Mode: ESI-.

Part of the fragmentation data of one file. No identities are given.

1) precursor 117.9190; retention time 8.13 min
100.926:100
101.924:19
117.919:97

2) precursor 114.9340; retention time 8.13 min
97.931:17
99.926:7
114.934:100

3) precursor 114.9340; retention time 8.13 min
97.931:17
99.926:7
114.934:100

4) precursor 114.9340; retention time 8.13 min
97.931:16
99.926:6
114.934:100

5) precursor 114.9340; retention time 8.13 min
97.931:17
99.926:8
114.934:100

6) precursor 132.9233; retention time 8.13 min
115.921:100
132.923:10

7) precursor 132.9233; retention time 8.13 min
115.921:100
132.924:10

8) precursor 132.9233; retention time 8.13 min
115.921:100
132.923:9

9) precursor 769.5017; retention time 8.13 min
766.504:24
767.510:11
769.501:100

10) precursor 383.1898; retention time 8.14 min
100.934:18
113.926:5
114.934:4
115.921:100
116.921:12
116.929:83
117.919:3
117.929:10
144.924:21
383.190:12

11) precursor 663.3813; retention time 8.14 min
381.195:5
383.190:100
384.192:24
441.302:15
457.296:15
458.299:5
579.331:99
580.335:31
581.338:6
663.381:68

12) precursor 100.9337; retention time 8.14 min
98.939:4
100.934:100

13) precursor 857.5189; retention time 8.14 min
857.519:100

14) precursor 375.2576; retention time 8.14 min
375.258:100

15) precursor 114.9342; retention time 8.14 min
97.931:17
99.926:8
114.934:100

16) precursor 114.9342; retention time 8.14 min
97.931:18
99.926:9
114.934:100

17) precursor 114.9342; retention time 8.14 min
97.932:17
99.926:8
114.934:100

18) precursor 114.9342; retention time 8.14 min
97.931:16
99.926:8
114.934:100

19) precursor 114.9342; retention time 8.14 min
97.931:17
99.926:7
114.934:100

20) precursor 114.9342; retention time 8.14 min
97.931:17
99.926:6
114.934:100

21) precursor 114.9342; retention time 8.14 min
97.931:16
99.926:9
114.934:100

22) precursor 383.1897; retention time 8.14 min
99.926:62
115.921:36
116.929:100
337.348:12
383.191:94

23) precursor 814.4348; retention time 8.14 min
814.434:100

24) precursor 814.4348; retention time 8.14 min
78.959:100
99.926:31
115.921:18
152.996:16
179.892:20
196.895:39
255.233:26
279.233:18
754.390:19
814.430:49

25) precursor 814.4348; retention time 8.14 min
78.959:100
99.926:28
115.921:18
152.996:13
179.892:21
196.895:40
255.233:24
279.233:18
754.389:16
814.430:53

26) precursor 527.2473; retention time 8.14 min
96.960:11
99.926:61
115.921:100
116.929:70
125.097:6
168.960:4
283.264:4
527.248:48

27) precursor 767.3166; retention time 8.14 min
255.233:5
279.233:16
280.237:8
623.409:20
659.386:50
695.362:49
731.340:100
767.312:99

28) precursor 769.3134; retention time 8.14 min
116.929:23
194.901:20
279.233:34
281.249:22
659.386:30
661.384:21
695.363:23
697.360:34
731.339:22
733.337:100

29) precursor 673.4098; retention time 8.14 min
78.959:48
152.996:62
255.233:100
256.237:31
257.240:12
281.248:26
391.226:41
392.229:14
409.236:14
627.404:51

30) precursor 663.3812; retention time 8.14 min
196.895:11
627.437:6
663.379:100
